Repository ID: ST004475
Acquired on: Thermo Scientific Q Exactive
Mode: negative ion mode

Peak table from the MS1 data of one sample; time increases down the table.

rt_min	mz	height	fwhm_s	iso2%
5.94	283.060	7.1e4	12	-
5.95	727.520	2.3e5	7	-
5.95	141.046	1.7e5	8	-
5.95	635.015	7.2e4	10	-
5.97	610.069	2.1e5	14	-
5.97	171.027	1.1e5	14	-
5.97	140.009	9.5e4	8	-
5.97	709.021	6.9e4	10	-
5.97	125.993	5.5e4	5	-
5.98	591.024	3.1e5	8	-
5.98	553.011	2.0e5	9	-
5.98	411.990	1.5e5	3	-
5.99	128.005	1.2e5	3	-
5.99	774.075	1.2e5	5	-
6.00	550.622	1.1e5	7	-
6.00	282.975	4.6e4	7	-
6.01	468.707	2.4e5	6	-
6.01	658.000	2.1e5	4	-
6.01	417.322	2.1e5	26	-
6.01	575.997	2.1e5	4	-
6.01	238.994	2.0e5	14	-
6.01	365.064	1.1e5	10	-
6.01	300.010	1.0e5	4	-
6.02	259.091	1.1e5	9	-
6.03	137.991	1.6e5	10	-
6.03	529.037	9.7e4	5	-
6.03	944.006	5.7e4	7	-
6.04	82.003	2.2e5	6	-
6.04	862.002	1.7e5	5	-
6.04	709.979	1.5e5	3	-
6.04	627.018	1.4e5	11	-
6.04	533.992	1.2e5	5	-
6.04	750.980	9.8e4	6	-
6.05	615.995	3.5e5	6	-
6.05	463.012	2.9e5	10	-
6.05	780.001	2.3e5	3	-
6.05	697.998	2.2e5	7	-
6.05	130.060	2.1e5	12	-
6.05	365.032	2.1e5	20	-
6.05	140.982	1.2e5	6	-
6.05	926.966	9.2e4	5	-
6.05	627.975	8.8e4	4	-
6.06	459.327	2.5e5	12	-
6.06	140.994	1.9e5	3	-
6.06	264.016	1.3e5	8	-
6.06	346.260	1.3e5	2	-
6.06	762.961	9.3e4	3	-
6.06	140.977	8.8e4	5	-
6.06	404.003	4.2e4	7	-
6.07	283.029	3.2e5	20	-
6.07	387.267	3.1e5	5	-
6.07	780.502	8.4e4	8	-
6.07	141.077	8.3e4	5	-
6.07	327.046	8.3e4	5	-
6.07	862.505	8.2e4	7	-
6.08	119.054	1.4e5	9	-
6.08	142.996	1.2e5	7	-
6.08	141.045	1.2e5	3	-
6.08	140.838	1.1e5	4	-
6.08	164.072	8.7e4	7	-
6.08	696.989	8.3e4	3	-
6.08	832.983	4.3e4	5	-
6.08	461.239	3.4e4	9	-
6.08	141.000	3.5e5	6	-
6.08	328.984	2.4e5	20	-
6.08	141.043	1.8e5	4	-
6.08	180.957	1.0e5	8	-
6.08	519.347	9.6e4	7	-
6.08	239.060	9.3e4	14	-
6.08	92.034	6.9e4	28	-
6.08	235.121	3.9e4	5	-
6.09	402.037	3.2e5	7	-
6.09	222.915	2.6e5	6	-
6.09	141.036	2.4e5	5	-
6.09	94.981	2.3e5	8	-
6.09	140.989	1.6e5	6	-
6.09	566.043	1.5e5	5	-
6.09	113.025	1.1e5	5	-
6.09	359.207	7.9e4	5	-
6.09	486.006	6.5e4	3	-
6.09	201.020	3.5e4	6	-
6.09	774.076	3.3e4	3	-
6.10	238.031	1.8e5	8	-
6.10	460.330	1.2e5	9	-
6.10	122.022	8.2e4	11	-
6.10	844.963	8.0e4	4	-
6.10	243.124	7.9e4	11	-
6.10	418.326	7.3e4	18	-
6.10	529.069	6.0e4	4	-
6.10	221.155	5.2e4	5	-
6.10	166.984	5.0e4	6	-
6.10	519.317	4.6e4	5	-
6.11	103.957	2.0e5	8	-
6.11	111.045	1.2e5	9	-
6.11	140.982	8.8e4	6	-
6.11	447.066	8.1e4	4	-
6.11	139.077	6.4e4	3	-
6.11	285.026	5.8e4	3	-
6.11	140.010	4.6e4	3	-
6.12	320.034	3.4e5	6	-
